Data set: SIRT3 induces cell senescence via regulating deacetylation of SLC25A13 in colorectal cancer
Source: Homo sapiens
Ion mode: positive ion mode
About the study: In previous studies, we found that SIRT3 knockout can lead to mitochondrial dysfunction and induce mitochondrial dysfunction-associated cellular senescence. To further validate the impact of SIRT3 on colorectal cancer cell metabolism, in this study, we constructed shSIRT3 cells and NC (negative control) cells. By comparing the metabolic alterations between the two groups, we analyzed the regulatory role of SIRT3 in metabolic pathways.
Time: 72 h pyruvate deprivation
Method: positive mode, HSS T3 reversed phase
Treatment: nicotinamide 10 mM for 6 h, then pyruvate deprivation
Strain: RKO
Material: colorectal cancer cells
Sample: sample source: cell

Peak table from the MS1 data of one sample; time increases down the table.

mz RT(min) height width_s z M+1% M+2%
156.0134 1.06 4.8e6 6 1 11 15
218.9826 1.08 1.1e7 5 1 22 27
151.0081 1.08 8.9e6 6 1 13 13
147.1121 1.09 1.9e7 8 1 6 -
130.0858 1.09 8.9e6 6 1 8 -
146.1645 1.10 3.1e7 14 - - -
129.1381 1.10 4.7e6 14 1 10 -
90.9768 1.13 1.1e8 4 - - -
272.9428 1.13 1.3e7 7 1 14 15
204.9560 1.13 8.8e6 6 - - -
340.9299 1.13 8.4e6 7 1 17 13
408.9169 1.15 9.1e6 6 1 17 14
476.9042 1.15 5.3e6 6 1 20 15
226.9503 1.18 2.5e8 6 1 3 1
362.9243 1.18 7.2e7 4 1 6 2
158.9633 1.18 6.7e7 6 - - -
430.9115 1.18 6.7e7 4 1 7 3
498.8986 1.18 4.2e7 4 1 9 3
294.9373 1.18 4.0e7 4 1 5 -
566.8855 1.18 3.6e7 4 1 9 -
242.9241 1.18 3.3e7 5 1 4 8
702.8593 1.18 3.0e7 4 1 11 -
634.8723 1.18 2.8e7 4 1 11 -
770.8463 1.18 2.0e7 4 - - -
838.8334 1.18 1.8e7 4 - - -
378.8981 1.18 1.3e7 4 - - -
446.8852 1.18 1.1e7 4 1 7 -
906.8205 1.18 9.2e6 4 - - -
310.9110 1.18 8.5e6 5 - - -
514.8725 1.18 6.8e6 4 - - -
582.8593 1.18 6.0e6 4 - - -
736.8529 1.18 5.1e6 3 - - -
650.8461 1.18 5.0e6 4 - - -
718.8330 1.18 4.5e6 4 - - -
174.9372 1.19 5.0e6 6 - - -
90.9768 1.21 1.1e8 7 1 1 -
300.9033 1.21 2.9e7 3 - - -
232.9162 1.21 2.3e7 3 - - -
115.0363 1.21 1.7e7 11 1 4 -
278.9214 1.21 1.1e7 3 - - -
